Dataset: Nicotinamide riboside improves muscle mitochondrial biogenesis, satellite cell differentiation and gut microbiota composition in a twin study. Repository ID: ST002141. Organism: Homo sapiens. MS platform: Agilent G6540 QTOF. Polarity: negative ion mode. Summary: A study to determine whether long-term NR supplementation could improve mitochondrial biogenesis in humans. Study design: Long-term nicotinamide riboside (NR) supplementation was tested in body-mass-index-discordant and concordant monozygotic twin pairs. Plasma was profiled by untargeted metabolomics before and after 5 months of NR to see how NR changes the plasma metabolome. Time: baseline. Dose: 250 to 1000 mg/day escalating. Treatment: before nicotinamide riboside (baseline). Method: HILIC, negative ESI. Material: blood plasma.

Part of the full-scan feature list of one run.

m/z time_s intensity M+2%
562.997 51 1.0e3 -
580.994 51 8.8e2 -
739.006 52 1.0e3 -
500.990 52 1.0e3 -
671.006 52 9.0e2 -
689.009 52 7.9e2 -
478.999 52 1.1e3 -
453.004 52 9.1e2 -
506.993 52 8.7e2 -
639.002 53 8.7e2 -
720.993 53 8.3e2 -
841.006 53 7.9e2 -
596.995 53 9.8e2 -
492.993 53 9.1e2 -
436.992 53 9.1e2 -
784.999 53 7.7e2 -
250.996 54 9.0e2 -
508.997 54 8.9e2 -
719.006 54 8.6e2 -
698.996 54 7.6e2 -
400.993 55 1.2e3 -
370.996 55 1.2e3 -
418.988 55 9.9e2 -
636.998 55 9.7e2 -
568.993 55 8.8e2 -
236.980 55 8.7e2 -
364.996 55 8.7e2 -
486.992 55 8.6e2 -
342.990 55 7.8e2 -
665.001 55 9.8e2 -
410.990 55 9.3e2 -
302.992 55 9.2e2 -
659.006 55 8.7e2 -
644.998 55 8.5e2 -
394.993 56 1.1e3 -
392.990 56 9.0e2 -
496.999 56 8.7e2 -
545.002 56 8.5e2 -
993.008 56 8.1e2 -
592.996 56 7.8e2 -
438.992 56 7.7e2 -
558.984 57 1.2e3 -
500.998 57 1.0e3 -
286.994 57 9.4e2 -
507.000 57 8.9e2 -
815.553 57 8.5e2 -
354.996 57 9.9e2 -
579.008 57 8.5e2 -
620.993 58 9.8e2 -
338.991 58 1.0e3 -
658.998 58 1.0e3 -
556.999 58 1.0e3 -
342.996 58 9.4e2 -
584.995 58 8.5e2 -
750.538 58 8.3e2 -
721.009 58 7.9e2 -
763.005 59 8.3e2 -
766.995 59 8.3e2 -
855.001 60 7.9e2 -
426.992 60 1.1e3 -
746.553 60 9.0e2 -
292.988 61 1.0e3 -
873.006 61 9.3e2 -
905.008 61 7.7e2 -
597.001 61 1.2e3 -
616.994 61 1.2e3 -
534.995 61 1.1e3 -
657.001 61 1.1e3 -
601.001 61 1.1e3 -
304.988 61 1.1e3 -
649.003 61 1.1e3 -
666.999 61 1.1e3 -
751.006 61 1.0e3 -
288.995 61 1.0e3 -
414.998 61 1.0e3 -
677.008 61 1.0e3 -
506.997 61 9.9e2 -
460.996 61 9.6e2 -
817.002 61 9.5e2 -
660.999 61 9.5e2 -
192.991 61 9.2e2 -
689.000 61 9.2e2 -
793.004 61 9.1e2 -
206.988 61 9.1e2 -
945.006 61 8.1e2 -
877.008 61 7.9e2 -
286.976 61 7.8e2 -
388.999 62 1.2e3 -
633.004 62 1.2e3 -
585.000 62 1.2e3 -
569.001 62 1.2e3 -
494.997 62 1.2e3 -
520.996 62 1.2e3 -
575.000 62 1.2e3 -
558.993 62 1.2e3 87
681.001 62 1.2e3 -
639.004 62 1.2e3 -
320.999 62 1.1e3 -
563.001 62 1.1e3 -
180.990 62 1.1e3 -
283.000 62 1.1e3 -
588.998 62 1.1e3 -
615.005 62 1.1e3 -
482.995 62 1.0e3 -
94.995 62 1.0e3 -
757.004 62 1.0e3 -
815.016 62 1.0e3 -
190.995 62 9.8e2 -
685.005 62 9.7e2 -
665.006 62 9.6e2 -
630.998 62 9.6e2 -
224.997 62 9.6e2 -
769.001 62 9.6e2 -
823.006 62 9.5e2 -
694.997 62 9.5e2 -
753.002 62 9.2e2 -
929.011 62 9.1e2 -
625.001 62 9.1e2 -
280.985 62 9.1e2 -
889.007 62 9.1e2 -
705.001 62 9.0e2 -
851.003 62 8.9e2 -
805.009 62 8.8e2 -
869.005 62 8.6e2 -
209.002 62 8.5e2 -
903.011 62 8.4e2 -
845.003 62 8.3e2 -
745.003 62 8.1e2 -
260.998 62 7.9e2 -
691.006 62 7.8e2 -
923.009 62 7.8e2 -
881.004 62 7.7e2 -
891.008 62 7.7e2 -
538.998 63 1.2e3 -
447.000 63 1.2e3 -
381.001 63 1.2e3 -
420.994 63 1.2e3 -
500.995 63 1.2e3 -
254.991 63 1.2e3 -
242.989 63 1.2e3 -
813.008 63 1.2e3 -
645.002 63 1.1e3 -
717.002 63 1.1e3 -
709.002 63 1.1e3 -
476.995 63 1.1e3 -
847.006 63 1.1e3 -
444.997 63 1.0e3 -
456.997 63 1.0e3 -
765.001 63 1.0e3 -
821.012 63 1.0e3 -
827.006 63 9.8e2 -
726.998 63 9.8e2 -
741.000 63 9.7e2 -
134.865 63 9.7e2 -
777.009 63 9.7e2 -
298.994 63 9.7e2 -
683.004 63 9.7e2 -
623.003 63 9.6e2 -
729.007 63 9.6e2 -
781.008 63 9.5e2 -
695.004 63 9.5e2 -
703.000 63 9.1e2 -
492.999 63 8.9e2 -
771.005 63 8.8e2 -
737.006 63 8.7e2 -
363.000 63 8.6e2 -
743.006 63 8.6e2 -
855.014 63 8.5e2 -
556.997 63 8.4e2 -
330.995 63 8.4e2 -
795.001 63 8.3e2 -
328.991 63 7.9e2 -
879.004 63 7.8e2 -
508.993 63 1.2e3 -
502.995 63 1.2e3 -
378.995 63 1.1e3 -
222.984 63 1.1e3 -
581.002 63 1.1e3 -
663.004 63 1.1e3 -
807.007 63 1.1e3 -
587.002 63 1.1e3 -
713.001 63 1.1e3 -
410.996 63 9.9e2 -
608.997 63 9.9e2 -
404.996 63 9.9e2 -
675.004 63 9.8e2 -
653.000 63 9.5e2 -
714.998 63 9.5e2 -
696.998 63 9.0e2 -
863.013 63 8.2e2 -
474.998 64 1.2e3 -
621.003 64 1.1e3 -
613.001 64 9.8e2 -
739.005 64 8.7e2 -
802.999 64 8.3e2 -
364.992 64 1.0e3 -
761.010 64 9.4e2 -
362.990 64 9.0e2 -
897.014 64 7.8e2 -
448.992 65 1.1e3 -
